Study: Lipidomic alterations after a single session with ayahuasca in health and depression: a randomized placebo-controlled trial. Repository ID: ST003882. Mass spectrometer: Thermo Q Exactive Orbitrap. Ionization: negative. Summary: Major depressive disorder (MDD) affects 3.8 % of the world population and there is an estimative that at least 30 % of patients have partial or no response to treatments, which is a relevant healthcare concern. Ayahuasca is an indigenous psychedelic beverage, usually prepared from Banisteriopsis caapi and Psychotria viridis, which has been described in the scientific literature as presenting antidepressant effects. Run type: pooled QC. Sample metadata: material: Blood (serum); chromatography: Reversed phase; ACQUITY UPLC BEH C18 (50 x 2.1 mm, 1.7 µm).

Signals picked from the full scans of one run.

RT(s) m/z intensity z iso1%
62 345.192 7.0e4 - -
62 375.166 6.4e4 - -
63 277.108 1.9e5 - -
63 144.028 1.9e5 - -
63 297.134 1.7e5 - -
63 514.325 1.4e5 - -
63 165.056 6.6e4 - -
64 140.972 2.3e5 - -
64 275.026 1.9e5 - -
64 467.312 1.5e5 - -
64 396.146 1.2e5 - -
64 435.861 1.1e5 - -
64 357.155 1.0e5 - -
64 487.306 6.4e4 - -
65 477.213 3.5e5 1 33
65 112.052 1.3e5 - -
65 534.820 1.0e5 - -
65 262.070 8.2e4 - -
65 176.984 7.8e4 - -
65 146.918 6.9e4 - -
66 149.061 1.1e5 - -
66 183.139 7.1e4 - -
66 285.086 1.1e5 - -
66 393.172 6.4e4 - -
67 158.061 1.3e5 - -
67 474.908 8.3e4 - -
67 165.041 7.9e4 - -
68 146.960 1.4e5 - -
68 793.381 1.3e5 1 47
68 199.053 6.8e4 - -
69 116.072 3.6e5 - -
69 212.090 3.5e5 - -
69 316.924 1.7e5 - -
69 146.972 1.2e5 - -
69 198.075 1.7e5 - -
69 246.075 1.5e5 - -
69 131.091 1.3e5 - -
69 259.155 7.4e4 - -
69 147.970 7.0e4 - -
69 255.124 6.9e4 - -
71 295.228 8.4e4 - -
72 326.188 2.0e5 - -
72 170.043 1.0e5 - -
72 452.072 7.4e4 - -
72 431.228 6.8e4 - -
72 219.106 3.7e5 - -
72 114.056 3.1e5 - -
72 227.065 1.5e5 - -
72 196.059 1.2e5 - -
72 125.900 1.1e5 - -
72 197.155 1.0e5 - -
72 319.228 9.5e4 - -
72 239.096 8.3e4 - -
72 203.020 8.1e4 - -
73 230.039 2.2e5 - -
73 172.965 8.4e4 - -
73 127.051 7.4e4 - -
74 445.187 2.2e5 - -
74 654.808 9.9e4 - -
74 172.950 9.1e4 - -
74 339.290 6.5e4 - -
74 410.162 9.9e4 - -
74 183.033 8.9e4 - -
74 147.013 6.5e4 - -
75 719.344 9.9e4 - -
75 456.843 7.2e4 - -
76 141.012 4.0e5 - -
76 278.001 3.3e5 - -
76 140.973 1.8e5 - -
77 144.028 1.6e5 - -
77 189.013 9.4e4 - -
78 736.138 1.7e5 - -
78 452.872 8.1e4 - -
79 758.047 1.9e5 1 36
79 442.867 7.9e4 - -
79 223.170 7.3e4 - -
80 146.971 1.1e5 - -
80 352.949 1.1e5 - -
80 146.960 1.1e5 - -
80 319.228 1.1e5 - -
80 275.971 7.0e4 - -
80 192.959 6.4e4 - -
82 146.972 1.2e5 - -
82 139.023 8.6e4 - -
82 223.134 6.5e4 - -
82 215.165 6.5e4 - -
83 270.935 1.8e5 - -
83 434.886 7.2e4 - -
83 172.950 6.9e4 - -
83 374.920 7.7e4 - -
83 434.941 7.1e4 - -
84 238.994 1.8e5 - -
84 203.029 8.8e4 - -
84 147.970 6.9e4 - -
84 255.124 6.7e4 - -
85 430.861 1.3e5 - -
85 162.940 1.1e5 - -
85 408.879 9.8e4 - -
85 625.164 8.4e4 - -
86 330.902 2.1e5 - -
86 412.905 1.9e5 - -
86 352.938 1.4e5 - -
86 403.000 1.4e5 - -
86 142.975 1.3e5 - -
86 689.176 1.1e5 - -
86 341.196 6.8e4 - -
86 494.908 6.8e4 - -
87 158.989 3.6e5 - -
88 172.966 8.5e4 - -
88 197.082 6.5e4 - -
89 134.865 6.4e4 - -
90 175.954 7.0e4 - -
90 431.228 6.7e4 - -
91 537.346 7.7e4 - -
92 255.124 6.4e4 - -
93 431.184 2.7e5 1 25
93 355.168 9.6e4 - -
93 127.076 7.5e4 - -
93 385.178 7.3e4 - -
93 452.872 7.3e4 - -
93 254.950 7.0e4 - -
93 387.202 6.8e4 - -
93 389.182 6.7e4 - -
94 499.171 2.8e5 - -
94 236.992 9.1e4 - -
94 202.987 4.0e5 - -
94 293.125 3.5e5 - -
94 538.998 7.9e4 - -
94 167.071 7.2e4 - -
94 202.026 6.4e4 - -
95 225.186 2.6e5 - -
95 336.894 7.8e4 - -
95 290.883 6.8e4 - -
96 125.900 1.2e5 - -
96 172.950 8.5e4 - -
97 146.960 1.1e5 - -
97 270.926 8.2e4 - -
97 270.898 8.0e4 - -
97 192.959 7.7e4 - -
97 249.150 7.3e4 - -
97 253.144 7.2e4 - -
97 117.019 7.0e4 - -
97 141.054 2.1e5 - -
98 467.312 1.4e5 - -
98 546.259 1.2e5 - -
98 433.955 1.1e5 - -
98 396.146 7.0e4 - -
98 274.879 6.8e4 - -
99 257.103 7.1e4 - -
100 456.843 7.2e4 - -
100 123.056 6.7e4 - -
100 494.828 9.1e4 - -
100 474.908 8.4e4 - -
100 452.294 6.9e4 - -
101 355.978 4.1e5 - -
101 188.898 1.7e5 - -
101 146.961 1.2e5 - -
101 406.936 8.0e4 - -
101 442.265 7.9e4 - -
102 209.969 4.2e5 - -
102 457.236 8.9e4 - -
103 156.998 3.5e5 - -
103 319.213 1.0e5 - -
103 172.965 8.9e4 - -
103 285.207 7.8e4 - -
103 165.019 7.4e4 - -
103 301.166 6.9e4 - -
103 436.858 8.0e4 - -
104 130.992 1.0e5 - -
104 294.942 6.8e4 - -
104 290.169 6.4e4 - -
105 412.874 6.6e4 - -
106 469.885 1.5e5 - -
106 311.902 3.1e5 - -
106 289.909 8.9e4 - -
106 365.889 8.0e4 - -
106 442.867 7.1e4 - -
107 512.838 1.1e5 1 35
107 172.950 8.1e4 - -
107 227.093 7.3e4 - -
107 475.853 6.9e4 - -
107 431.228 6.8e4 - -
108 315.927 3.3e5 - -
108 371.868 1.4e5 - -
109 346.878 2.2e5 - -
109 294.888 1.8e5 - -
109 433.235 1.2e5 - -
109 293.946 8.2e4 - -
110 470.279 6.4e4 - -
112 125.900 1.4e5 - -
112 240.945 1.1e5 - -
112 155.108 7.3e4 - -
112 147.970 6.7e4 - -
112 214.969 7.8e4 - -
113 146.972 1.2e5 - -
113 283.029 1.1e5 - -
114 414.887 4.3e5 1 21
114 463.012 2.8e5 - -
114 256.958 1.8e5 - -
114 396.876 1.5e5 - -
